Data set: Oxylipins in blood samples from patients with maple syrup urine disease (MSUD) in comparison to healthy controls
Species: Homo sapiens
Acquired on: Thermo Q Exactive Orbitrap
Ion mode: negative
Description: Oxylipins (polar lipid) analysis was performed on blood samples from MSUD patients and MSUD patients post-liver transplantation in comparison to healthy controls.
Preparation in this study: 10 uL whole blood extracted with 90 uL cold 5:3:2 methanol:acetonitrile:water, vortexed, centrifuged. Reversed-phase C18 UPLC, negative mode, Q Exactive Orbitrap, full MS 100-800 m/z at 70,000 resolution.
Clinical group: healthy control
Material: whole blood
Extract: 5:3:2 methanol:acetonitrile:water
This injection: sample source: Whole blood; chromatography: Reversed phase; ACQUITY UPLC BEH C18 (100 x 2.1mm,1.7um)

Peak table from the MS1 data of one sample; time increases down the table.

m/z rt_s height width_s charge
176.057 22 1.0e5 7 -
179.057 23 3.8e5 7 -
161.046 23 3.5e5 8 -
193.072 23 3.5e5 8 -
151.061 23 2.3e5 17 -
216.089 23 2.1e5 9 -
217.073 23 1.7e5 6 -
228.089 23 1.7e5 7 -
170.056 23 1.6e5 8 -
198.078 23 1.5e5 10 -
208.072 23 1.4e5 10 -
156.056 23 1.3e5 10 -
188.057 23 1.3e5 7 -
220.084 23 1.3e5 7 -
246.100 23 1.3e5 7 -
200.093 23 1.2e5 12 -
158.035 23 1.2e5 9 -
177.041 23 1.2e5 6 -
172.051 23 1.1e5 7 -
221.068 23 1.1e5 6 -
226.083 23 9.0e4 12 -
274.131 23 8.9e4 26 -
206.068 23 8.9e4 7 -
107.035 23 8.3e5 14 -
140.045 23 8.1e5 12 -
175.062 23 6.9e5 9 1
137.034 23 6.8e5 9 -
118.040 23 6.4e5 10 -
107.043 23 6.3e5 14 -
164.046 23 6.2e5 7 -
166.061 23 5.8e5 13 -
159.067 23 5.8e5 18 -
152.045 23 5.8e5 9 -
189.077 23 5.4e5 7 -
133.051 23 5.1e5 11 -
149.046 23 4.8e5 9 -
171.067 23 4.7e5 11 -
160.051 23 4.5e5 9 -
157.051 23 4.5e5 9 -
177.077 23 4.4e5 13 -
119.024 23 4.2e5 12 -
178.061 23 4.0e5 9 -
119.034 23 3.7e5 22 -
187.062 23 3.6e5 8 -
126.030 23 3.6e5 12 -
123.019 23 3.5e5 10 -
138.030 23 3.5e5 7 -
150.030 23 3.3e5 8 -
202.073 23 3.2e5 6 -
144.056 23 3.2e5 13 -
146.035 23 3.1e5 7 -
141.029 23 3.1e5 9 -
191.057 23 3.0e5 6 -
201.078 23 2.9e5 8 -
205.073 23 2.8e5 7 -
173.046 23 2.4e5 7 -
137.046 23 2.4e5 9 -
219.088 23 2.3e5 11 -
207.088 23 2.1e5 18 -
149.035 23 2.1e5 8 -
176.046 23 2.1e5 7 -
214.073 23 2.0e5 6 -
182.056 23 2.0e5 7 -
120.019 23 1.9e5 9 -
190.073 23 1.9e5 8 -
194.056 23 1.8e5 7 -
172.062 23 1.8e5 11 -
196.072 23 1.8e5 19 -
168.041 23 1.8e5 6 -
167.056 23 1.7e5 8 -
190.062 23 1.6e5 7 -
230.104 23 1.6e5 15 -
153.030 23 1.6e5 6 -
232.084 23 1.5e5 6 -
165.041 23 1.5e5 6 -
204.089 23 1.5e5 9 -
203.057 23 1.5e5 6 -
180.041 23 1.4e5 5 -
135.019 23 1.4e5 9 -
181.072 23 1.3e5 10 -
162.078 23 1.3e5 11 -
218.068 23 1.3e5 6 -
135.030 23 1.2e5 10 -
162.030 23 1.2e5 7 -
107.037 23 1.2e5 15 -
167.045 23 1.2e5 16 -
234.099 23 1.1e5 9 -
249.099 23 1.1e5 11 -
242.105 23 1.0e5 10 -
260.115 23 1.0e5 13 -
126.018 23 1.0e5 13 -
199.062 23 9.7e4 7 -
200.057 23 9.5e4 7 -
235.083 23 9.4e4 8 -
229.084 23 9.3e4 8 -
184.062 23 9.1e4 12 -
124.014 23 9.1e4 5 -
213.078 23 9.0e4 8 -
243.100 23 9.0e4 7 -
186.078 24 2.4e5 12 -
